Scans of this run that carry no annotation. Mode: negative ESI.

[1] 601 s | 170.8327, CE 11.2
170.830 [100], 134.864 [48], 152.994 [28],
136.996 [7]

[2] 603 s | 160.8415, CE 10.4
160.842 [100], 129.034 [16], 118.030 [14],
119.016 [11]

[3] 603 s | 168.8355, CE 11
168.838 [100], 132.868 [62], 134.866 [59],
117.034 [37], 154.947 [34], 150.913 [33],
101.001 [28], 104.990 [26], 125.026 [24],
136.868 [16], 132.851 [14], 145.050 [10]

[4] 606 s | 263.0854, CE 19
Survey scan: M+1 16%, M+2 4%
105.033 [100], 229.101 [85], 206.031 [72],
174.051 [64], 165.036 [62], 133.027 [57],
118.041 [51], 120.046 [50], 163.019 [49],
137.002 [44], 101.974 [43], 145.059 [43],
219.011 [42], 132.022 [41]

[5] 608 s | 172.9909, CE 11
172.988 [100], 118.008 [73], 130.959 [43],
104.993 [40], 149.041 [36], 137.923 [33],
119.016 [28], 154.979 [24], 129.024 [23],
100.987 [21], 133.032 [19], 145.042 [14],
136.858 [5]

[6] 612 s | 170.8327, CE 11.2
170.832 [100], 152.986 [78], 154.931 [60],
136.865 [50], 104.990 [28], 110.989 [27],
136.849 [23], 142.969 [17], 134.866 [17],
119.004 [12]

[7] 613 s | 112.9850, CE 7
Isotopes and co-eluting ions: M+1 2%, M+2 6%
112.986 [100], 112.971 [33], 113.026 [5]

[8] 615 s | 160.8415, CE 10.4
160.842 [100], 118.030 [47], 142.991 [19],
129.006 [18], 119.015 [13], 132.033 [11],
121.014 [5]

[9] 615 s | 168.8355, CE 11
125.024 [100], 132.867 [95], 168.833 [74],
134.862 [64], 104.997 [62], 142.971 [55],
148.993 [43], 134.884 [22], 125.046 [4]

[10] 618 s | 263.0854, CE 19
145.062 [100], 206.028 [46], 127.052 [44],
145.039 [33], 105.035 [27], 105.023 [24],
146.044 [23], 129.031 [19], 201.827 [16],
147.003 [15], 172.043 [15], 149.002 [15],
192.133 [14], 109.027 [13]

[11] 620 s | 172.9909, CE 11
130.968 [100], 102.984 [97], 102.973 [87],
172.990 [83], 119.010 [58], 103.022 [57],
117.003 [43], 109.029 [42], 154.986 [39],
134.987 [36], 132.991 [17], 154.960 [9]

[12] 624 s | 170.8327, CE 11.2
170.831 [100], 104.979 [37], 119.005 [21],
134.862 [16], 142.981 [12], 132.999 [5]

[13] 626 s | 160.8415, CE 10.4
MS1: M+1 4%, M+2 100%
118.030 [100], 140.964 [67], 142.982 [32]

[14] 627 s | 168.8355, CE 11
134.865 [100], 168.832 [72], 134.845 [41],
122.995 [38], 142.986 [29], 125.008 [25],
127.013 [25], 104.958 [16], 125.029 [14],
136.862 [12], 136.833 [11], 150.836 [9]

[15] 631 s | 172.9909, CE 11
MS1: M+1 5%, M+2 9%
172.991 [100], 120.017 [62], 143.007 [41],
136.862 [40], 154.965 [26], 102.966 [24],
109.025 [11], 138.861 [9], 101.000 [8],
143.031 [4]

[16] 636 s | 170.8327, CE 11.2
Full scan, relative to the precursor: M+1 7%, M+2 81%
170.831 [100], 134.868 [45], 104.993 [32],
129.085 [29], 136.862 [27], 134.841 [26],
111.080 [25], 116.037 [23], 109.027 [13],
132.991 [10]

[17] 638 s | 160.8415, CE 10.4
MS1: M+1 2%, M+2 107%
160.844 [100], 116.998 [33], 116.969 [21],
122.009 [15]

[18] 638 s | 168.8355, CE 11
134.866 [100], 168.835 [72], 125.017 [55],
134.849 [49], 113.045 [35], 148.969 [28],
136.866 [27], 142.970 [24], 132.854 [23],
125.004 [18], 123.002 [12], 126.018 [11],
136.842 [10]

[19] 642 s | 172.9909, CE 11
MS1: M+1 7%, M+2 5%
172.988 [100], 119.007 [55], 115.005 [44],
149.019 [38], 136.928 [38], 130.943 [32],
147.005 [25]

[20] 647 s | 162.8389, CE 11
162.839 [100], 117.000 [13], 149.024 [7],
142.978 [3]

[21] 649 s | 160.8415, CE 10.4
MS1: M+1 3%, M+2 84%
160.841 [100], 142.987 [35], 148.010 [31],
142.969 [22], 118.029 [18], 120.051 [8],
119.004 [7]

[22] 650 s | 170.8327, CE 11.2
170.831 [100], 136.866 [96], 136.922 [65],
136.936 [57], 138.861 [53], 129.014 [46],
134.862 [42], 111.073 [32], 101.005 [25],
136.889 [5], 125.147 [4]

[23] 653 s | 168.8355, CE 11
134.861 [100], 168.838 [65], 126.010 [45],
125.014 [44], 124.988 [29], 102.991 [26],
132.867 [25], 136.833 [24], 142.982 [24],
126.875 [14], 108.019 [11], 124.017 [10],
126.041 [3]

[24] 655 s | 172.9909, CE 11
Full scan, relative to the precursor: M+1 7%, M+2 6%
172.990 [100], 102.000 [29], 136.937 [27],
145.018 [26], 154.969 [24], 130.056 [24],
118.913 [24], 130.950 [16], 146.025 [8],
138.923 [6]

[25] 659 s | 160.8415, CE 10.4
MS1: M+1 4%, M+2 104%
118.031 [100], 118.004 [55], 143.862 [37]

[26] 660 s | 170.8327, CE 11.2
136.861 [100], 138.924 [47], 134.849 [35],
111.081 [35], 109.006 [31], 145.017 [22],
114.024 [12], 109.104 [9], 142.907 [5]

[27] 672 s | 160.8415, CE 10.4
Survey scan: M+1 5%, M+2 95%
160.843 [100], 133.030 [19], 119.008 [18],
120.034 [15], 118.004 [15], 145.034 [6],
119.054 [4], 118.026 [3]

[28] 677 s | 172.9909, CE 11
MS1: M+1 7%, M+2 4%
130.957 [100], 145.034 [61], 172.994 [59],
136.866 [54], 100.991 [46], 119.016 [42],
154.986 [40], 136.927 [38], 101.005 [20],
126.989 [14]

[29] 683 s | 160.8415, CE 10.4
160.844 [100], 118.017 [32], 142.995 [26],
118.030 [23], 119.008 [15], 115.031 [7],
119.035 [6], 116.966 [4]

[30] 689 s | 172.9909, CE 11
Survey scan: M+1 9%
172.994 [100], 101.008 [55], 130.966 [51],
154.982 [40], 152.996 [27], 119.016 [26],
149.024 [26], 114.986 [23], 130.947 [17],
136.862 [10], 114.998 [5]

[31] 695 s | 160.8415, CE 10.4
118.033 [100], 160.842 [69], 118.094 [38],
142.994 [36], 113.008 [31], 142.975 [28],
140.995 [28], 122.999 [10], 118.988 [6]

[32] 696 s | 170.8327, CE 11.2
170.833 [100], 134.866 [66], 136.865 [46],
123.007 [40], 124.884 [39], 104.986 [36],
109.064 [25], 111.083 [22], 137.150 [16],
136.929 [12], 101.005 [11], 128.094 [11]

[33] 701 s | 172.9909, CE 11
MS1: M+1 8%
119.016 [100], 109.031 [71], 101.007 [58],
160.007 [57], 120.021 [48], 111.069 [41],
100.989 [40], 136.862 [31], 140.982 [24],
155.012 [20], 129.018 [19], 131.059 [14],
146.991 [9], 138.855 [8]

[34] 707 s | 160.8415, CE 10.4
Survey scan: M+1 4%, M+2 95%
160.842 [100], 118.030 [97], 119.008 [76],
142.998 [52], 119.034 [21], 114.997 [20],
143.028 [5]

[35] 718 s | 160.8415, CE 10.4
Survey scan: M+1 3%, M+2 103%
160.841 [100], 118.026 [46], 107.012 [29],
142.970 [19], 147.001 [19], 118.993 [14],
119.027 [12], 135.047 [10], 142.995 [10],
118.053 [2]

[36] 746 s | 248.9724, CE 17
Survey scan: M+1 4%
248.971 [100], 161.014 [9], 111.007 [8],
123.003 [8], 100.027 [7], 120.992 [7],
116.999 [7], 160.986 [5], 114.999 [5],
127.001 [5], 177.000 [5], 162.977 [4],
182.987 [4], 154.982 [4]

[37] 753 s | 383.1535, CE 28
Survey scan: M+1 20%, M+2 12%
383.151 [100], 347.225 [20], 231.004 [18],
153.094 [18], 210.996 [18], 232.986 [17],
300.967 [17], 232.009 [17], 194.957 [15],
255.008 [13], 267.007 [13], 240.993 [13],
274.986 [12], 354.116 [11]

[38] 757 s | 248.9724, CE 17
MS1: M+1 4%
248.972 [100], 164.997 [10], 142.991 [9],
121.032 [7], 210.982 [7], 203.015 [6],
147.007 [5], 189.002 [5], 230.991 [5],
140.997 [5], 205.004 [5], 200.961 [5],
120.989 [5], 232.986 [4]

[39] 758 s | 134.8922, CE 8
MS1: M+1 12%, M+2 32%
134.895 [100], 106.990 [18], 100.926 [17],
101.923 [11], 109.031 [7]

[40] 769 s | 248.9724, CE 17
248.971 [100], 230.988 [17], 166.994 [11],
121.030 [10], 177.991 [9], 152.993 [6],
202.990 [6], 179.004 [6], 188.975 [5],
212.979 [5], 203.945 [5], 160.987 [5],
182.984 [5], 211.021 [4]

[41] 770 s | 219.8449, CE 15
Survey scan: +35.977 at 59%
201.831 [100], 203.830 [99], 166.864 [75],
154.995 [60], 147.902 [24], 116.996 [23],
154.965 [20], 177.901 [18], 120.991 [15],
202.835 [15], 147.889 [13], 126.989 [12],
119.983 [12], 122.105 [12]

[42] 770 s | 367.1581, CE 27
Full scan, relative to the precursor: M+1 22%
367.158 [100], 216.987 [26], 222.985 [18],
244.987 [17], 287.168 [15], 206.969 [14],
226.996 [14], 219.997 [13], 288.148 [12],
311.170 [12], 146.995 [11], 264.984 [11],
305.989 [11], 170.988 [11]

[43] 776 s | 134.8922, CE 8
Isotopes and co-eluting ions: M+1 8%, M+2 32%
134.894 [100], 100.926 [33], 116.981 [21],
106.994 [16], 101.926 [10]

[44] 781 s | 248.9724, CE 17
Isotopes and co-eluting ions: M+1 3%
248.974 [100], 116.990 [11], 212.973 [8],
164.993 [7], 143.898 [7], 228.991 [6],
200.976 [6], 142.964 [5], 222.992 [5],
206.153 [5], 118.042 [5], 142.993 [5],
152.032 [5], 146.973 [5]

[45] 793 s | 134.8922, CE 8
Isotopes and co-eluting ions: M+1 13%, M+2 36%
134.893 [100], 100.927 [31], 116.996 [12]

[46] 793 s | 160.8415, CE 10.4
160.840 [100], 118.011 [51], 119.012 [48],
123.025 [48], 119.960 [43], 144.886 [33],
118.034 [32], 144.992 [19], 147.041 [18],
117.929 [17]

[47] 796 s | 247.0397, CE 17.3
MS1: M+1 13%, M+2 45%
118.042 [100], 230.919 [88], 178.993 [78],
188.997 [72], 211.912 [70], 151.037 [66],
228.927 [65], 200.877 [64], 210.904 [60],
216.889 [58], 190.057 [57], 169.051 [55],
206.992 [54], 214.916 [52]

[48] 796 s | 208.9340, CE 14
154.945 [100], 136.936 [100], 174.954 [88],
192.963 [70], 156.927 [51], 154.912 [49],
171.006 [45], 133.064 [33], 128.947 [30],
125.005 [30], 109.021 [29], 166.997 [28],
130.021 [28], 132.045 [28]

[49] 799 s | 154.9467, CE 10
136.933 [100], 138.933 [67], 154.948 [33],
137.936 [27], 106.994 [9], 140.111 [3],
107.008 [2], 148.192 [2]

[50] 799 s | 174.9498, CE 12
136.937 [100], 138.930 [72], 156.936 [41],
154.935 [30], 154.949 [30], 155.946 [26],
139.929 [24], 134.965 [12], 174.953 [11],
135.975 [10], 139.917 [10], 138.853 [10],
131.008 [9], 113.026 [8]

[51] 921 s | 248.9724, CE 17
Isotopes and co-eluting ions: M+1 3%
248.970 [100], 222.992 [6], 232.911 [6],
196.866 [6], 182.986 [5], 228.991 [5],
153.003 [5], 201.886 [5], 231.037 [4],
230.949 [4], 166.968 [4], 198.938 [3],
192.996 [3], 228.922 [3]

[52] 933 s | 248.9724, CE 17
248.974 [100], 144.980 [5], 216.908 [4],
231.017 [4], 182.948 [3], 213.003 [3],
234.910 [3], 228.911 [3], 188.988 [3],
119.002 [3], 117.037 [3], 135.003 [3],
229.884 [3], 124.009 [2]

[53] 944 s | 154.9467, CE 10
136.936 [100], 138.930 [21], 154.949 [12],
137.937 [11], 139.941 [5], 134.993 [2],
128.994 [2]

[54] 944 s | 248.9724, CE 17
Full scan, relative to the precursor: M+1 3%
248.973 [100], 193.029 [5], 162.989 [5],
163.001 [4], 196.905 [3], 182.948 [3],
214.879 [3], 164.988 [3], 112.889 [3],
214.918 [3], 198.896 [2], 146.999 [2],
198.864 [2], 123.899 [2]

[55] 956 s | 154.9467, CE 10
136.936 [100], 138.930 [51], 154.949 [14],
137.935 [13], 113.001 [7], 139.930 [7],
143.891 [6], 138.886 [6], 137.912 [5],
138.968 [5], 139.905 [3]

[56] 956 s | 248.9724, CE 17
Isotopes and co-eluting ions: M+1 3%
248.972 [100], 230.991 [5], 119.016 [5],
201.920 [4], 214.924 [4], 203.820 [4],
142.992 [4], 202.990 [3], 232.906 [3],
228.928 [3], 162.991 [3], 200.878 [2],
217.833 [2], 230.926 [2]

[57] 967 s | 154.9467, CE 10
136.934 [100], 138.931 [55], 137.924 [18],
139.929 [15], 154.949 [15], 138.181 [2]

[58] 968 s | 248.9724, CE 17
248.973 [100], 198.898 [5], 140.991 [5],
233.927 [5], 232.927 [5], 137.005 [4],
232.881 [4], 210.984 [4], 210.950 [4],
230.930 [3], 197.894 [3], 218.903 [3],
196.904 [3], 201.984 [3]

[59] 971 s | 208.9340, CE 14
136.934 [100], 136.919 [77], 154.948 [59],
174.953 [34], 172.958 [28], 164.966 [21],
152.989 [19], 134.941 [19], 154.917 [15],
120.941 [14], 192.926 [14], 138.925 [13],
153.015 [12], 190.970 [12]

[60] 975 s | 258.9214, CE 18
258.922 [100], 154.987 [41], 240.908 [39],
196.901 [29], 214.890 [28], 216.905 [25],
221.020 [21], 221.843 [21], 200.957 [18],
238.988 [17], 220.975 [17], 242.987 [16],
197.864 [15], 191.027 [15]

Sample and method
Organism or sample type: Homo sapiens
MS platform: Agilent 6550 QTOF
Preparation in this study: Chloroform-methanol (2:1) extraction split into aqueous and organic fractions, reconstituted in methanol-water with reserpine internal standard; HILIC and RPLC on Agilent 6550 Q-TOF, positive and negative ionization.
Method: HILIC negative mode
Clinical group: unexplained infertility
Material: follicular fluid
Run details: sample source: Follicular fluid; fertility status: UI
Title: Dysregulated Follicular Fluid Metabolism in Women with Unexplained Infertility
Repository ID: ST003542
